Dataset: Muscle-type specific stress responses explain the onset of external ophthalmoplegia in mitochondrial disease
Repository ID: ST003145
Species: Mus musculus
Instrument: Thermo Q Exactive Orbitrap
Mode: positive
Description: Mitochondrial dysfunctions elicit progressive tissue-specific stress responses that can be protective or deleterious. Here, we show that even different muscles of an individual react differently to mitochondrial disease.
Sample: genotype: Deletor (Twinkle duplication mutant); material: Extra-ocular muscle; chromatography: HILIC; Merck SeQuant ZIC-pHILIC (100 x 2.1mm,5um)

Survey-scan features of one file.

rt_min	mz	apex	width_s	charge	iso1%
9.90	195.088	1.8e5	34	-	-
9.90	63.787	1.5e5	8	-	-
9.90	469.096	1.2e5	12	-	-
9.90	212.081	1.1e5	7	-	-
9.90	612.049	9.1e4	6	-	-
9.90	207.098	8.5e4	5	-	-
9.90	202.144	8.2e4	12	-	-
9.90	445.042	7.8e4	13	-	-
9.92	167.049	1.1e6	12	-	-
9.92	139.018	6.0e5	37	-	-
9.92	72.081	5.9e5	77	-	-
9.92	212.091	5.5e5	6	-	-
9.92	156.102	2.0e5	11	-	-
9.92	119.083	1.1e5	22	-	-
9.92	395.166	1.1e5	6	-	-
9.92	596.076	1.0e5	7	-	-
9.92	198.113	8.7e4	13	-	-
9.93	144.982	5.9e5	19	-	-
9.93	118.082	2.4e5	30	-	-
9.93	257.153	2.1e5	34	-	-
9.93	118.090	2.1e5	20	-	-
9.93	184.073	1.9e5	9	-	-
9.93	261.119	1.4e5	15	-	-
9.93	277.089	1.1e5	12	-	-
9.93	358.170	9.9e4	11	-	-
9.93	222.170	7.7e4	11	-	-
9.95	348.070	4.7e5	15	1	11
9.95	330.059	1.7e5	9	-	-
9.95	332.095	1.7e5	9	-	-
9.95	359.088	1.5e5	8	-	-
9.95	293.063	1.5e5	11	-	-
9.95	413.176	1.2e5	8	-	-
9.95	168.077	1.1e5	12	-	-
9.95	255.107	1.1e5	14	-	-
9.95	300.165	1.0e5	11	-	-
9.95	314.085	9.5e4	8	-	-
9.97	349.118	1.2e6	21	-	-
9.97	310.113	1.1e6	12	1	10
9.97	274.092	8.2e5	11	1	15
9.97	292.103	4.5e5	12	1	14
9.97	544.084	4.4e5	11	1	15
9.97	203.139	3.0e5	12	-	-
9.97	272.134	1.4e5	12	-	-
9.97	133.032	9.6e4	16	-	-
9.97	182.165	7.8e4	26	-	-
9.99	250.051	6.1e5	30	-	-
9.99	60.045	1.5e5	42	-	-
9.99	204.098	1.2e5	27	-	-
9.99	141.051	8.1e4	9	-	-
10.01	166.086	4.4e5	33	-	-
10.01	205.068	2.6e5	12	-	-
10.01	290.134	2.3e5	12	-	-
10.01	178.107	2.1e5	20	-	-
10.01	550.235	2.0e5	7	-	-
10.01	87.044	1.9e5	11	-	-
10.01	118.083	1.8e5	22	-	-
10.01	163.082	1.3e5	12	-	-
10.01	103.050	1.1e5	12	-	-
10.01	171.138	9.0e4	14	-	-
10.01	227.103	7.9e4	15	-	-
10.03	351.158	5.6e5	11	1	15
10.03	128.057	1.3e5	18	-	-
10.03	183.086	9.4e4	22	-	-
10.03	166.107	8.0e4	16	-	-
10.05	120.065	1.8e6	5	-	-
10.05	96.068	3.0e5	6	-	-
10.05	176.092	2.1e5	13	-	-
10.05	132.066	2.0e5	12	-	-
10.05	320.091	1.8e5	11	-	-
10.05	541.190	1.3e5	11	-	-
10.05	453.138	1.2e5	13	-	-
10.05	283.058	9.0e4	11	-	-
10.05	159.051	8.0e4	13	-	-
10.05	95.024	8.0e4	14	-	-
10.07	74.060	8.9e5	6	-	-
10.07	153.066	2.5e5	14	-	-
10.07	241.109	2.2e5	15	-	-
10.07	169.086	1.4e5	18	-	-
10.07	391.284	9.6e4	16	-	-
10.07	141.091	9.5e4	12	-	-
10.09	114.066	1.5e6	15	-	-
10.09	102.055	1.1e6	6	-	-
10.09	241.119	9.9e5	11	-	-
10.09	279.085	4.0e5	9	-	-
10.09	117.066	2.5e5	13	-	-
10.09	241.231	2.0e5	11	-	-
10.09	434.206	1.6e5	7	-	-
10.09	241.106	1.6e5	11	-	-
10.09	205.107	1.2e5	16	-	-
10.09	142.123	9.6e4	29	-	-
10.11	481.252	1.4e6	8	1	22
10.11	263.111	6.1e5	12	-	-
10.11	256.093	4.2e5	11	-	-
10.11	95.060	2.5e5	6	-	-
10.11	109.076	1.8e5	9	-	-
10.11	120.102	1.4e5	16	-	-
10.11	190.118	1.1e5	5	-	-
10.11	222.170	9.0e4	14	-	-
10.13	197.140	1.2e6	13	1	10
10.13	134.081	6.5e5	15	-	-
